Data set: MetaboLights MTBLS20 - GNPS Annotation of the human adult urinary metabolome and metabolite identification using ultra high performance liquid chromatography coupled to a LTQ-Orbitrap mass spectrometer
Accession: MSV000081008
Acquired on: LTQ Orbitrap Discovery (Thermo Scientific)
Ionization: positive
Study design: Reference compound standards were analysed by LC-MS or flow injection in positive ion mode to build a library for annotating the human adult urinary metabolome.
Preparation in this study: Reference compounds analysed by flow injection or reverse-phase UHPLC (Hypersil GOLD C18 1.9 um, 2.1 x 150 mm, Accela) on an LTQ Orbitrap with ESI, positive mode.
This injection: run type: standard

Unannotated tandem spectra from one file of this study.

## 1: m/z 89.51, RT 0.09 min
m/z 80.53  1000, 83.00  339, 89.51  231, 67.32  119, 86.10  116, 86.09  110, 78.00  105, 64.23  100, 86.07  99, 62.60  98, 58.65  97, 86.08  93, 72.80  91, 73.54  87.

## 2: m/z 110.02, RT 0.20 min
m/z 89.51  1000, 83.00  368, 98.51  145, 68.99  122, 80.53  91, 80.53  87, 78.00  80, 86.10  57, 86.07  47, 80.52  44, 86.12  30, 51.55  27, 86.05  26, 80.54  21.

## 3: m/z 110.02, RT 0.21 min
m/z 89.51  1000, 83.00  373, 98.51  132, 68.99  129, 80.53  122, 78.00  78, 86.12  66, 80.53  46, 86.10  44, 102.41  29, 73.54  28, 86.09  27, 51.55  26, 95.59  24.

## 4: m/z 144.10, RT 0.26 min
m/z 144.10  1000, 80.53  728, 84.08  202, 80.53  104, 55.58  98, 97.81  98, 86.09  96, 115.15  91, 136.75  87, 66.61  87, 133.96  82, 86.12  80, 124.55  79, 86.07  76.

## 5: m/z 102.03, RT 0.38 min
m/z 61.01  1000, 81.52  362, 80.53  258, 86.12  171, 86.10  128, 70.01  121, 80.53  105, 80.52  86, 84.42  69, 75.75  65, 58.29  64, 86.09  64, 86.07  63, 86.14  61.

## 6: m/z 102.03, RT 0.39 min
m/z 61.01  1000, 80.53  445, 81.52  439, 80.53  155, 70.01  129, 80.52  124, 86.10  110, 86.12  101, 67.32  100, 80.98  98, 86.10  84, 70.65  77, 58.65  64, 60.39  58.

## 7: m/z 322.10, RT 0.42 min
m/z 189.12  1000, 322.11  688, 80.53  521, 316.87  340, 86.10  336, 193.72  279, 86.12  273, 169.87  234, 86.07  231, 322.05  187, 201.38  172, 80.52  167, 189.06  157, 201.36  131.

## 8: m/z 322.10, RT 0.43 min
m/z 189.12  1000, 322.12  833, 80.53  803, 201.38  447, 169.87  385, 316.84  235, 322.16  211, 193.72  208, 165.47  207, 136.75  187, 189.06  177, 189.19  176, 86.10  167, 176.48  166.

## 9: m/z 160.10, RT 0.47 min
m/z 80.53  1000, 114.09  843, 142.09  608, 136.75  218, 72.08  166, 86.07  154, 115.13  111, 86.09  110, 154.58  108, 135.11  100, 63.53  94, 86.12  93, 99.27  92, 146.11  90.

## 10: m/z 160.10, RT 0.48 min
m/z 114.09  1000, 80.53  881, 142.09  727, 86.10  249, 86.07  212, 72.08  187, 136.75  176, 86.12  137, 80.54  124, 58.28  118, 73.54  110, 84.42  109, 93.51  104, 146.11  103.

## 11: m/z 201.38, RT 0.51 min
m/z 189.12  1000, 80.53  758, 169.88  502, 201.10  309, 201.38  279, 86.10  276, 86.12  260, 176.47  155, 165.46  155, 193.63  130, 163.80  130, 173.88  113, 189.24  109, 136.75  102.

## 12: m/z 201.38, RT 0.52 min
m/z 189.11  1000, 189.14  851, 201.38  580, 80.53  461, 169.88  460, 193.71  347, 80.53  255, 86.12  233, 201.30  202, 189.18  187, 86.10  187, 136.75  183, 193.64  140, 201.36  133.

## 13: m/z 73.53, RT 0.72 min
m/z 56.12  1000, 73.53  656, 62.60  506, 51.07  454, 60.38  429, 52.50  390, 61.17  384, 51.67  382, 60.32  355, 57.43  353, 65.35  344.

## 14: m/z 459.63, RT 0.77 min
m/z 189.13  1000, 322.12  884, 201.38  515, 193.71  453, 316.86  366, 459.64  313, 176.48  236, 397.13  228, 193.64  198, 304.01  196, 189.18  195, 201.46  184, 193.79  181, 189.06  179.

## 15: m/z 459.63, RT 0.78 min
m/z 322.11  1000, 189.12  493, 201.38  261, 316.88  256, 193.71  187, 337.70  132, 169.87  129, 459.63  120, 193.79  107, 201.29  102, 189.19  83, 189.05  79, 193.63  72, 397.16  66.

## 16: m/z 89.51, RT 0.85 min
m/z 83.00  1000, 89.51  628, 80.53  467, 68.99  266, 80.52  221, 78.00  195, 86.10  191, 51.55  173, 86.07  167, 86.12  119, 81.28  85, 70.03  73, 86.09  69, 86.07  65.

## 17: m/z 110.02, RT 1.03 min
m/z 89.51  1000, 83.00  385, 98.51  133, 68.99  131, 78.00  73, 80.53  70, 80.53  51, 86.09  50, 86.12  46, 86.07  44, 89.01  29, 86.05  25, 72.81  24, 80.52  21.

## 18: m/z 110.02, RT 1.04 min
m/z 89.51  1000, 83.00  378, 98.51  140, 68.99  111, 80.53  106, 80.53  95, 78.00  69, 86.10  39, 86.07  37, 86.05  31, 80.54  28, 58.65  21, 86.12  21, 89.01  20.

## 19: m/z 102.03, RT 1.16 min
m/z 61.01  1000, 80.53  390, 81.52  345, 70.01  126, 80.54  78, 86.10  66, 58.65  49, 90.53  46, 86.07  40, 63.64  40, 72.80  39, 86.09  39, 86.13  36, 64.93  35.

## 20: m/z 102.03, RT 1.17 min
m/z 61.01  1000, 80.53  460, 81.52  427, 86.10  155, 86.12  151, 70.01  142, 86.07  80, 86.13  77, 80.54  63, 86.14  61, 86.11  60, 86.09  53, 58.65  51, 90.53  47.

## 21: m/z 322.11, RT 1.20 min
m/z 189.12  1000, 80.53  978, 322.11  731, 169.88  412, 316.87  371, 165.47  269, 189.18  201, 136.75  193, 215.61  191, 316.84  187, 86.12  177, 189.06  170, 193.71  164, 201.39  164.

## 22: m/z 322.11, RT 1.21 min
m/z 322.11  1000, 189.12  634, 80.53  295, 80.52  198, 316.87  160, 322.08  146, 136.75  131, 201.39  115, 189.06  109, 201.37  106, 169.88  102, 176.48  95, 138.32  87, 193.72  86.

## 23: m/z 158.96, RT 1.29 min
m/z 90.98  1000, 80.53  341, 80.53  265, 80.52  189, 80.53  189, 86.07  180, 136.75  170, 86.09  153, 51.55  143, 147.12  125, 81.28  122, 115.13  111, 86.12  99, 96.96  98.

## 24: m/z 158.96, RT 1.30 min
m/z 80.53  1000, 90.98  456, 86.10  322, 86.07  240, 80.53  233, 136.75  214, 80.52  166, 115.13  160, 86.12  156, 86.05  121, 51.55  118, 61.34  101, 106.76  94, 86.09  94.

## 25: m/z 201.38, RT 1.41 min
m/z 189.12  1000, 201.38  453, 86.10  338, 169.88  319, 86.12  293, 80.53  291, 193.72  250, 201.10  219, 201.46  205, 86.07  200, 176.48  169, 80.52  160, 201.36  157, 165.47  151.

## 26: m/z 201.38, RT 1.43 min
m/z 189.12  1000, 189.14  567, 201.38  448, 80.53  331, 169.88  318, 165.47  209, 86.12  200, 189.18  189, 193.72  163, 136.75  161, 86.10  154, 193.64  135, 201.30  117, 80.52  115.

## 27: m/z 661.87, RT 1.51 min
m/z 322.11  1000, 459.63  407, 189.13  394, 661.87  209, 397.08  192, 201.38  188, 337.69  170, 316.85  153, 429.40  98, 304.01  98, 189.05  93, 397.13  91, 322.05  91, 322.16  88.

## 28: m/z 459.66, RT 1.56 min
m/z 322.11  1000, 189.12  560, 397.09  163, 459.64  160, 169.87  148, 201.38  146, 316.87  109, 316.85  107, 304.03  95, 189.20  86, 165.47  86, 193.72  84, 215.60  82, 337.68  82.

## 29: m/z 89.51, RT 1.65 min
m/z 83.00  1000, 89.51  589, 68.99  236, 80.53  195, 78.00  170, 80.52  149, 53.76  143, 58.07  111, 80.53  104, 67.32  103, 86.10  98, 73.54  95, 86.11  95, 86.08  94.

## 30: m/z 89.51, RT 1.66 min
m/z 80.53  1000, 83.00  591, 89.51  452, 86.10  292, 86.12  285, 80.53  239, 68.99  154, 86.07  151, 86.07  146, 81.28  101, 78.00  92, 75.74  84, 58.65  83, 53.76  80.

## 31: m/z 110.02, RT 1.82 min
m/z 89.51  1000, 83.00  377, 68.99  143, 98.51  122, 78.00  90, 80.53  52, 86.07  24.

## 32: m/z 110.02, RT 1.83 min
m/z 89.51  1000, 83.00  392, 98.51  138, 68.99  125, 78.00  79, 80.53  57, 80.53  35, 80.54  23, 86.07  21, 53.76  20.

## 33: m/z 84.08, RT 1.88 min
m/z 80.53  1000, 80.53  170, 80.52  168, 58.65  114, 76.00  104, 81.28  98, 52.60  85, 78.99  82, 64.64  76, 80.99  74, 64.23  74, 81.00  73, 84.11  71, 73.14  68.

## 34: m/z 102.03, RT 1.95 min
m/z 61.01  1000, 80.53  542, 81.52  389, 86.10  181, 86.07  143, 86.12  109, 70.01  102, 51.55  96, 61.34  89, 55.58  75, 90.53  69, 80.53  69, 73.54  63, 97.81  62.

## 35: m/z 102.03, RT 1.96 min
m/z 61.01  1000, 80.53  436, 81.52  353, 86.07  172, 80.53  170, 86.09  160, 70.01  157, 86.12  98, 61.34  94, 86.12  94, 86.10  86, 72.81  80, 56.12  80, 80.99  74.

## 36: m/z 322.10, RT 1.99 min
m/z 322.10  1000, 189.12  717, 316.90  307, 80.53  296, 193.72  274, 86.10  201, 86.07  195, 136.75  161, 193.79  151, 86.12  140, 189.07  140, 189.18  134, 169.88  133, 304.03  123.

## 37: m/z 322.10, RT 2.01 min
m/z 322.11  1000, 189.12  472, 80.53  283, 316.86  237, 169.88  207, 201.38  168, 201.37  99, 304.02  88, 225.17  85, 189.18  85, 189.06  83, 86.07  77, 201.30  71, 86.10  70.
